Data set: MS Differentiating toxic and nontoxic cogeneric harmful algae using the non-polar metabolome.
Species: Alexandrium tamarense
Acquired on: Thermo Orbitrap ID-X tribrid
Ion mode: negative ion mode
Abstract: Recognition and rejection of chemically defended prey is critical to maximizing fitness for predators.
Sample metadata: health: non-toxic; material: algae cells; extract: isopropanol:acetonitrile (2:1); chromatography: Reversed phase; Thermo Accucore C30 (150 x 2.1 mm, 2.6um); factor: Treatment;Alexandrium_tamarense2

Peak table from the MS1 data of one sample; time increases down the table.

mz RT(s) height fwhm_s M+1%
520.911 528 1.3e5 6 -
452.923 529 2.7e5 8 -
180.973 533 3.3e5 24 -
1337.869 533 2.5e5 5 99
158.975 542 1.4e5 10 -
1003.849 542 1.2e5 4 68
452.923 542 3.3e5 21 -
588.897 542 1.3e5 6 -
520.911 543 1.8e5 7 -
323.013 546 1.5e5 107 -
384.935 550 3.1e5 21 -
520.911 552 1.8e5 7 -
1338.872 559 1.4e5 3 48
419.032 560 1.4e5 16 -
433.012 578 1.2e5 77 -
483.009 579 1.1e5 64 -
387.026 591 1.3e5 68 -
537.018 591 1.2e5 184 -
351.008 591 1.1e5 7 -
551.037 592 1.6e5 11 -
465.018 594 1.2e5 100 -
593.082 596 2.2e5 40 -
451.039 596 1.3e5 57 -
579.027 596 1.2e5 35 -
358.994 597 1.5e5 46 -
355.019 597 1.6e5 201 -
619.020 597 1.2e5 29 -
423.007 601 1.6e5 181 -
391.001 601 1.7e5 63 -
551.037 602 1.2e5 10 -
291.008 603 1.6e5 79 -
259.002 604 1.7e5 38 -
192.989 604 1.6e5 79 -
437.023 606 1.7e5 77 -
487.020 606 1.6e5 164 -
519.027 606 1.4e5 79 -
473.005 606 1.2e5 159 -
569.022 606 1.2e5 180 -
276.992 607 1.2e5 64 -
405.017 609 1.9e5 65 -
341.004 609 1.9e5 77 -
455.014 611 1.7e5 205 -
250.995 613 1.2e5 216 -
505.011 614 1.6e5 181 -
601.029 614 1.2e5 100 -
373.010 617 2.1e5 190 -
533.043 617 1.2e5 34 -
440.998 618 1.2e5 38 -
469.030 619 1.6e5 173 -
332.998 638 1.2e5 138 -
704.815 654 1.2e5 72 -
306.919 664 1.5e5 86 -
512.879 677 1.1e5 77 -
636.827 677 1.2e5 58 -
646.856 678 3.3e5 71 -
578.868 678 3.3e5 79 -
580.865 678 1.2e5 57 -
568.839 679 1.2e5 72 -
442.894 681 2.9e5 90 -
374.906 686 1.8e5 85 -
510.882 694 3.2e5 82 -
1765.951 699 1.2e5 241 -
714.844 700 3.0e5 73 -
782.831 701 3.0e5 57 -
918.806 701 1.8e5 36 -
986.794 701 1.2e5 24 -
850.819 702 2.1e5 41 -
401.005 702 1.3e5 4 -
889.827 703 1.4e5 5 -
1030.817 704 1.3e5 6 -
826.854 704 2.3e5 4 -
308.998 704 1.7e5 8 -
345.104 704 1.6e5 7 -
204.989 704 1.3e5 8 -
1268.773 704 1.2e5 6 -
320.998 704 1.1e5 7 -
690.879 705 2.8e5 5 -
1098.804 705 1.2e5 5 -
273.017 705 1.2e5 10 -
928.835 706 6.6e5 7 17
996.823 706 4.5e5 6 20
180.973 706 2.9e5 8 -
1064.810 706 2.9e5 7 -
758.866 706 2.3e5 6 -
894.842 706 2.3e5 5 -
1132.798 706 2.1e5 6 -
1200.786 706 1.5e5 5 -
962.829 706 1.4e5 6 -
526.868 710 1.1e5 4 -
159.975 711 1.2e5 7 -
844.595 712 1.5e5 4 57
